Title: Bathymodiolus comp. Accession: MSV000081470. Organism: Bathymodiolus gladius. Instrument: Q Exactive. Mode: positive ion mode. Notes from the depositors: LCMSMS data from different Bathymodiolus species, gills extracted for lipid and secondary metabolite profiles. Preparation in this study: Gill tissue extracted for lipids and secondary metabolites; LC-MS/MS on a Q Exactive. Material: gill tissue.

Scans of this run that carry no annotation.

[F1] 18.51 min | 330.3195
| m/z | RA |
| ----- | ----- |
| 98.9846 | 188 |
| 258.8772 | 47 |
| 268.2635 | 999 |
| 269.2668 | 741 |
| 270.2698 | 32 |
| 302.8669 | 52 |
| 330.3181 | 28 |

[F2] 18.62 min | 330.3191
| m/z | RA |
| ----- | ----- |
| 98.9846 | 184 |
| 258.8773 | 50 |
| 268.2635 | 999 |
| 269.2668 | 722 |
| 270.2698 | 30 |
| 302.8670 | 55 |
| 330.3177 | 26 |

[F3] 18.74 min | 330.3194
| m/z | RA |
| ----- | ----- |
| 98.9846 | 149 |
| 258.8773 | 44 |
| 268.2635 | 999 |
| 269.2668 | 613 |
| 270.2697 | 26 |
| 302.8669 | 54 |
| 330.3180 | 23 |

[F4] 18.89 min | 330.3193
| m/z | RA |
| ----- | ----- |
| 98.9846 | 166 |
| 258.8771 | 46 |
| 268.2633 | 999 |
| 269.2666 | 591 |
| 270.2698 | 27 |
| 302.8665 | 51 |

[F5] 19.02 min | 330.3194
| m/z | RA |
| ----- | ----- |
| 98.9846 | 181 |
| 258.8774 | 50 |
| 268.2634 | 999 |
| 269.2667 | 755 |
| 270.2699 | 33 |
| 302.8670 | 65 |
| 330.3181 | 27 |

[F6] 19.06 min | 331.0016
| m/z | RA |
| ----- | ----- |
| 98.9845 | 316 |
| 176.9892 | 29 |
| 258.8770 | 92 |
| 268.2633 | 141 |
| 269.2666 | 999 |
| 270.2699 | 104 |
| 284.8558 | 29 |
| 302.8667 | 104 |

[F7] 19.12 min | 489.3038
| m/z | RA |
| ----- | ----- |
| 66.9942 | 29 |
| 66.9981 | 37 |
| 264.0417 | 11 |
| 336.8014 | 28 |
| 352.7918 | 10 |
| 362.7837 | 18 |
| 409.2288 | 69 |
| 429.1703 | 14 |
| 447.1824 | 125 |
| 489.2989 | 999 |

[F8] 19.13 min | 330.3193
| m/z | RA |
| ----- | ----- |
| 98.9846 | 158 |
| 258.8773 | 42 |
| 268.2634 | 999 |
| 269.2667 | 592 |
| 270.2700 | 27 |
| 302.8670 | 51 |
| 330.3174 | 25 |

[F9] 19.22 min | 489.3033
| m/z | RA |
| ----- | ----- |
| 57.0707 | 13 |
| 81.0709 | 10 |
| 89.0602 | 12 |
| 362.7821 | 35 |
| 363.7841 | 13 |
| 409.2284 | 94 |
| 410.2347 | 11 |
| 429.1692 | 13 |
| 447.1823 | 189 |
| 489.2991 | 999 |

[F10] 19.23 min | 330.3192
| m/z | RA |
| ----- | ----- |
| 98.9846 | 148 |
| 258.8772 | 34 |
| 268.2633 | 999 |
| 269.2667 | 568 |
| 270.2700 | 20 |
| 302.8668 | 48 |

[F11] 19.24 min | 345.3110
| m/z | RA |
| ----- | ----- |
| 95.0859 | 40 |
| 255.1569 | 83 |
| 266.2484 | 84 |
| 272.8744 | 30 |
| 273.1675 | 42 |
| 283.2461 | 74 |
| 284.2584 | 999 |
| 285.2609 | 88 |
| 287.1463 | 41 |
| 345.3106 | 33 |

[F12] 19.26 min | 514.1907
| m/z | RA |
| ----- | ----- |
| 218.9396 | 438 |
| 221.9505 | 999 |
| 239.9609 | 95 |
| 277.9767 | 521 |
| 299.1347 | 184 |
| 397.1126 | 124 |
| 451.1223 | 290 |
| 453.1363 | 386 |
| 469.1333 | 164 |
| 471.1450 | 481 |

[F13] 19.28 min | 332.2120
| m/z | RA |
| ----- | ----- |
| 98.9846 | 462 |
| 259.8780 | 91 |
| 260.8749 | 309 |
| 268.2637 | 94 |
| 269.2669 | 235 |
| 270.2700 | 888 |
| 286.8539 | 113 |
| 303.8673 | 112 |
| 304.8646 | 371 |
| 332.2126 | 999 |

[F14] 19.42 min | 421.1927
| m/z | RA |
| ----- | ----- |
| 57.0707 | 100 |
| 59.0499 | 106 |
| 66.9143 | 158 |
| 83.0862 | 112 |
| 315.2212 | 316 |
| 323.1352 | 139 |
| 341.2325 | 258 |
| 359.2465 | 999 |
| 360.2504 | 112 |
| 421.1932 | 791 |

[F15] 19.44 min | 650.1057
| m/z | RA |
| ----- | ----- |
| 203.0087 | 263 |
| 379.9064 | 507 |
| 435.1878 | 999 |
| 477.1306 | 225 |
| 505.0299 | 221 |
| 543.0472 | 566 |
| 545.0627 | 656 |
| 561.0582 | 433 |
| 600.8821 | 194 |
| 604.0990 | 524 |

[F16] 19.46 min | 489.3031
| m/z | RA |
| ----- | ----- |
| 67.0548 | 19 |
| 213.0102 | 33 |
| 362.7818 | 36 |
| 383.2099 | 17 |
| 409.2289 | 224 |
| 410.2300 | 17 |
| 429.1691 | 36 |
| 447.1236 | 13 |
| 447.1811 | 281 |
| 489.2990 | 999 |

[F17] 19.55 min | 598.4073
| m/z | RA |
| ----- | ----- |
| 59.0499 | 738 |
| 66.9715 | 525 |
| 147.9470 | 79 |
| 280.1925 | 77 |
| 301.1406 | 999 |
| 320.2571 | 690 |
| 365.2043 | 84 |
| 447.1814 | 341 |
| 539.1044 | 83 |
| 554.1512 | 358 |

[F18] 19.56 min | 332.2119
| m/z | RA |
| ----- | ----- |
| 98.9846 | 459 |
| 259.8773 | 97 |
| 260.8748 | 275 |
| 268.2632 | 88 |
| 269.2668 | 242 |
| 270.2698 | 821 |
| 286.8540 | 95 |
| 303.8671 | 96 |
| 304.8648 | 332 |
| 332.2124 | 999 |

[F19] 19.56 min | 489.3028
| m/z | RA |
| ----- | ----- |
| 66.9934 | 57 |
| 213.0087 | 35 |
| 362.7788 | 15 |
| 365.2017 | 15 |
| 383.2087 | 50 |
| 409.2288 | 339 |
| 410.2306 | 33 |
| 429.1669 | 39 |
| 447.1815 | 315 |
| 489.2989 | 999 |

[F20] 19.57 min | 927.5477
| m/z | RA |
| ----- | ----- |
| 71.9654 | 48 |
| 104.1076 | 53 |
| 219.1685 | 52 |
| 261.2217 | 67 |
| 311.2580 | 999 |
| 335.2583 | 460 |
| 345.2766 | 54 |
| 374.7392 | 69 |
| 417.2369 | 61 |

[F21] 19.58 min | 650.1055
| m/z | RA |
| ----- | ----- |
| 320.2554 | 999 |
| 321.2584 | 326 |
| 352.9856 | 209 |
| 379.9079 | 308 |
| 435.1861 | 210 |
| 477.1379 | 190 |
| 543.0497 | 227 |
| 545.0626 | 96 |
| 561.0563 | 291 |
| 604.1003 | 195 |

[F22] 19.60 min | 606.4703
| m/z | RA |
| ----- | ----- |
| 104.1074 | 270 |
| 145.9976 | 127 |
| 281.9485 | 165 |
| 308.2280 | 52 |
| 309.1302 | 56 |
| 309.2035 | 632 |
| 309.2357 | 55 |
| 320.2558 | 999 |
| 321.2594 | 60 |
| 486.1366 | 327 |

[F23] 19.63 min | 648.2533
| m/z | RA |
| ----- | ----- |
| 320.2558 | 999 |
| 321.2596 | 189 |
| 350.9864 | 230 |
| 377.9042 | 123 |
| 477.1300 | 33 |
| 541.0480 | 83 |
| 559.0560 | 97 |
| 600.3753 | 93 |
| 602.1080 | 78 |
| 604.1122 | 32 |

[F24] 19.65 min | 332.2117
| m/z | RA |
| ----- | ----- |
| 98.9846 | 485 |
| 259.8785 | 77 |
| 260.8748 | 296 |
| 268.2633 | 100 |
| 269.2669 | 218 |
| 270.2699 | 834 |
| 286.8540 | 104 |
| 303.8678 | 112 |
| 304.8648 | 344 |
| 332.2124 | 999 |

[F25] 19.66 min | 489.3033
| m/z | RA |
| ----- | ----- |
| 57.0704 | 13 |
| 186.9931 | 18 |
| 213.0100 | 61 |
| 365.1984 | 45 |
| 383.2139 | 89 |
| 409.2291 | 437 |
| 410.2326 | 62 |
| 429.1658 | 14 |
| 447.1819 | 277 |
| 489.2992 | 999 |

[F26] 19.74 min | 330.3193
| m/z | RA |
| ----- | ----- |
| 98.9846 | 187 |
| 258.8773 | 51 |
| 268.2634 | 999 |
| 269.2667 | 795 |
| 270.2700 | 34 |
| 302.8669 | 59 |
| 330.3182 | 30 |

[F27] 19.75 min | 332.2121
| m/z | RA |
| ----- | ----- |
| 98.9846 | 492 |
| 259.8778 | 97 |
| 260.8749 | 291 |
| 268.2635 | 99 |
| 269.2671 | 256 |
| 270.2698 | 828 |
| 286.8542 | 83 |
| 303.8675 | 115 |
| 304.8647 | 322 |
| 332.2124 | 999 |

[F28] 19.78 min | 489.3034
| m/z | RA |
| ----- | ----- |
| 213.0104 | 36 |
| 339.1870 | 44 |
| 362.7817 | 17 |
| 365.2016 | 65 |
| 383.2122 | 74 |
| 409.2292 | 600 |
| 410.2313 | 82 |
| 429.1692 | 31 |
| 447.1815 | 247 |
| 489.2984 | 999 |

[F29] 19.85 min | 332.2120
| m/z | RA |
| ----- | ----- |
| 98.9846 | 386 |
| 259.8773 | 99 |
| 260.8746 | 274 |
| 268.2630 | 99 |
| 269.2669 | 213 |
| 270.2698 | 813 |
| 286.8539 | 105 |
| 303.8675 | 112 |
| 304.8647 | 339 |
| 332.2124 | 999 |

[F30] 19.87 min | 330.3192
| m/z | RA |
| ----- | ----- |
| 98.9846 | 150 |
| 258.8773 | 33 |
| 268.2635 | 999 |
| 269.2668 | 593 |
| 270.2700 | 25 |
| 302.8670 | 46 |
| 330.3182 | 22 |

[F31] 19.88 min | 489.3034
| m/z | RA |
| ----- | ----- |
| 186.9932 | 16 |
| 213.0094 | 86 |
| 252.8987 | 16 |
| 339.1829 | 16 |
| 365.2024 | 71 |
| 383.2147 | 97 |
| 409.2290 | 706 |
| 410.2320 | 98 |
| 447.1819 | 244 |
| 489.2994 | 999 |

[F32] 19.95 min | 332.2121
| m/z | RA |
| ----- | ----- |
| 98.9846 | 473 |
| 259.8774 | 97 |
| 260.8749 | 300 |
| 268.2634 | 93 |
| 269.2669 | 221 |
| 270.2699 | 770 |
| 286.8539 | 94 |
| 303.8673 | 101 |
| 304.8644 | 339 |
| 332.2124 | 999 |

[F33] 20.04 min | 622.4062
| m/z | RA |
| ----- | ----- |
| 301.1409 | 328 |
| 302.1444 | 27 |
| 303.8894 | 34 |
| 341.9075 | 31 |
| 344.2560 | 999 |
| 345.2596 | 87 |
| 471.1523 | 105 |
| 517.0660 | 29 |
| 576.1087 | 140 |
| 578.1181 | 124 |

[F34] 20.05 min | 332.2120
| m/z | RA |
| ----- | ----- |
| 98.9847 | 406 |
| 259.8777 | 106 |
| 260.8750 | 298 |
| 268.2635 | 100 |
| 269.2669 | 235 |
| 270.2700 | 782 |
| 286.8539 | 102 |
| 303.8673 | 115 |
| 304.8648 | 355 |
| 332.2125 | 999 |

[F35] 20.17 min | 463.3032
| m/z | RA |
| ----- | ----- |
| 59.0500 | 20 |
| 226.9398 | 72 |
| 309.1512 | 16 |
| 327.1621 | 17 |
| 360.0312 | 21 |
| 383.2105 | 16 |
| 389.1180 | 21 |
| 407.1297 | 39 |
| 445.1463 | 20 |
| 463.3041 | 999 |

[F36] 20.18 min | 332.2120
| m/z | RA |
| ----- | ----- |
| 98.9846 | 499 |
| 259.8777 | 91 |
| 260.8748 | 318 |
| 268.2632 | 110 |
| 269.2670 | 250 |
| 270.2699 | 861 |
| 286.8542 | 109 |
| 303.8676 | 135 |
| 304.8647 | 349 |
| 332.2125 | 999 |

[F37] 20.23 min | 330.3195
| m/z | RA |
| ----- | ----- |
| 98.9846 | 199 |
| 258.8772 | 57 |
| 268.2635 | 999 |
| 269.2668 | 776 |
| 270.2700 | 31 |
| 302.8665 | 64 |
| 330.3183 | 22 |

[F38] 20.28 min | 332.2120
| m/z | RA |
| ----- | ----- |
| 98.9846 | 456 |
| 259.8778 | 90 |
| 260.8749 | 309 |
| 268.2635 | 82 |
| 269.2669 | 206 |
| 270.2700 | 805 |
| 286.8540 | 100 |
| 303.8677 | 114 |
| 304.8646 | 350 |
| 332.2124 | 999 |

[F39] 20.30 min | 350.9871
| m/z | RA |
| ----- | ----- |
| 59.0499 | 104 |
| 69.0706 | 43 |
| 101.0601 | 999 |
| 139.0156 | 292 |
| 196.9740 | 86 |
| 272.9815 | 175 |
| 274.8729 | 142 |
| 274.9789 | 473 |
| 290.2451 | 890 |
| 350.9861 | 502 |

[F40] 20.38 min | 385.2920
| m/z | RA |
| ----- | ----- |
| 59.0500 | 267 |
| 59.0613 | 55 |
| 60.0815 | 42 |
| 66.9993 | 27 |
| 117.0914 | 67 |
| 276.8709 | 69 |
| 285.1312 | 29 |
| 339.1693 | 35 |
| 357.1788 | 33 |
| 385.2929 | 999 |

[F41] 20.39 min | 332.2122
| m/z | RA |
| ----- | ----- |
| 98.9846 | 473 |
| 259.8777 | 108 |
| 260.8750 | 318 |
| 268.2634 | 83 |
| 269.2668 | 235 |
| 270.2698 | 809 |
| 286.8537 | 104 |
| 303.8676 | 116 |
| 304.8645 | 384 |
| 332.2124 | 999 |

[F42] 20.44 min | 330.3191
| m/z | RA |
| ----- | ----- |
| 98.9846 | 203 |
| 258.8775 | 53 |
| 268.2635 | 999 |
| 269.2668 | 723 |
| 270.2701 | 32 |
| 302.8669 | 63 |
| 330.3176 | 30 |

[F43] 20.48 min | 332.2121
| m/z | RA |
| ----- | ----- |
| 98.9846 | 441 |
| 259.8780 | 102 |
| 260.8749 | 318 |
| 268.2636 | 90 |
| 269.2667 | 226 |
| 270.2699 | 805 |
| 286.8546 | 111 |
| 303.8676 | 118 |
| 304.8646 | 375 |
| 332.2125 | 999 |

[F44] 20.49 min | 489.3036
| m/z | RA |
| ----- | ----- |
| 57.0706 | 15 |
| 89.0603 | 68 |
| 186.9935 | 15 |
| 213.0094 | 73 |
| 365.1996 | 52 |
| 383.2132 | 70 |
| 409.2291 | 597 |
| 410.2321 | 85 |
| 447.1822 | 120 |
| 489.2990 | 999 |

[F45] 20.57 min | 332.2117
| m/z | RA |
| ----- | ----- |
| 98.9846 | 425 |
| 259.8782 | 89 |
| 260.8749 | 301 |
| 268.2631 | 80 |
| 269.2668 | 206 |
| 270.2698 | 709 |
| 286.8539 | 97 |
| 303.8675 | 104 |
| 304.8644 | 370 |
| 332.2124 | 999 |

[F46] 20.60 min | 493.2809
| m/z | RA |
| ----- | ----- |
| 104.1074 | 147 |
| 184.0733 | 269 |
| 413.2267 | 70 |
| 413.3235 | 999 |
| 414.3272 | 135 |

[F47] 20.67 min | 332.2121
| m/z | RA |
| ----- | ----- |
| 98.9846 | 416 |
| 259.8777 | 96 |
| 260.8747 | 317 |
| 268.2634 | 82 |
| 269.2668 | 232 |
| 270.2699 | 780 |
| 286.8542 | 115 |
| 303.8677 | 117 |
| 304.8649 | 366 |
| 332.2125 | 999 |

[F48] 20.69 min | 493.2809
| m/z | RA |
| ----- | ----- |
| 104.1074 | 139 |
| 184.0733 | 253 |
| 413.2273 | 80 |
| 413.3234 | 999 |
| 414.3266 | 140 |

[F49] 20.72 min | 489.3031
| m/z | RA |
| ----- | ----- |
| 89.0602 | 75 |
| 133.0852 | 37 |
| 213.0087 | 49 |
| 362.7782 | 30 |
| 365.1992 | 49 |
| 383.2095 | 48 |
| 409.2291 | 482 |
| 410.2332 | 85 |
| 447.1816 | 98 |
| 489.2989 | 999 |

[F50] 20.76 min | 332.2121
| m/z | RA |
| ----- | ----- |
| 98.9846 | 411 |
| 259.8776 | 109 |
| 260.8749 | 285 |
| 268.2639 | 106 |
| 269.2667 | 217 |
| 270.2699 | 750 |
| 286.8540 | 124 |
| 303.8672 | 132 |
| 304.8649 | 349 |
| 332.2125 | 999 |

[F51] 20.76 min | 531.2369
| m/z | RA |
| ----- | ----- |
| 59.0497 | 30 |
| 89.0601 | 34 |
| 133.0858 | 27 |
| 146.9822 | 34 |
| 184.0733 | 647 |
| 325.2754 | 38 |
| 336.8024 | 37 |
| 362.7829 | 47 |
| 469.1436 | 42 |
| 531.2380 | 999 |

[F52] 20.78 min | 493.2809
| m/z | RA |
| ----- | ----- |
| 104.1074 | 114 |
| 184.0734 | 232 |
| 413.2268 | 103 |
| 413.3234 | 999 |
| 414.3272 | 124 |

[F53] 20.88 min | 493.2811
| m/z | RA |
| ----- | ----- |
| 104.1073 | 86 |
| 184.0734 | 179 |
| 413.2271 | 72 |
| 413.3234 | 999 |
| 414.3270 | 126 |

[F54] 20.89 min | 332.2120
| m/z | RA |
| ----- | ----- |
| 98.9846 | 393 |
| 259.8774 | 98 |
| 260.8746 | 300 |
| 268.2628 | 87 |
| 269.2666 | 202 |
| 270.2697 | 754 |
| 286.8536 | 102 |
| 303.8676 | 124 |
| 304.8647 | 341 |
| 332.2122 | 999 |

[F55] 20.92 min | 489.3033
| m/z | RA |
| ----- | ----- |
| 89.0602 | 94 |
| 133.0851 | 35 |
| 213.0093 | 46 |
| 336.8002 | 38 |
| 365.2010 | 33 |
| 383.2135 | 61 |
| 409.2289 | 475 |
| 410.2313 | 70 |
| 447.1821 | 95 |
| 489.2996 | 999 |

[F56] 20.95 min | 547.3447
| m/z | RA |
| ----- | ----- |
| 57.0705 | 23 |
| 71.0861 | 25 |
| 85.1017 | 23 |
| 89.0602 | 143 |
| 95.0857 | 18 |
| 133.0855 | 80 |
| 184.0735 | 510 |
| 185.0769 | 38 |
| 274.8701 | 23 |
| 547.3417 | 999 |

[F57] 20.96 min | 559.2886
| m/z | RA |
| ----- | ----- |
| 57.0342 | 21 |
| 59.0499 | 178 |
| 89.0605 | 11 |
| 117.0912 | 60 |
| 221.9664 | 8 |
| 411.2298 | 20 |
| 439.3428 | 27 |
| 471.1549 | 7 |
| 479.2114 | 7 |
| 559.2888 | 999 |

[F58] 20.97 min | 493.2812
| m/z | RA |
| ----- | ----- |
| 104.1074 | 62 |
| 184.0734 | 129 |
| 413.2278 | 50 |
| 413.3236 | 999 |
| 414.3269 | 120 |

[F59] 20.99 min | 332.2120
| m/z | RA |
| ----- | ----- |
| 98.9846 | 380 |
| 259.8780 | 93 |
| 260.8750 | 316 |
| 268.2637 | 95 |
| 269.2668 | 216 |
| 270.2700 | 730 |
| 286.8544 | 101 |
| 303.8675 | 130 |
| 304.8647 | 341 |
| 332.2125 | 999 |

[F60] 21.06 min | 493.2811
| m/z | RA |
| ----- | ----- |
| 104.1073 | 48 |
| 184.0733 | 111 |
| 413.2279 | 46 |
| 413.3235 | 999 |
| 414.3272 | 122 |
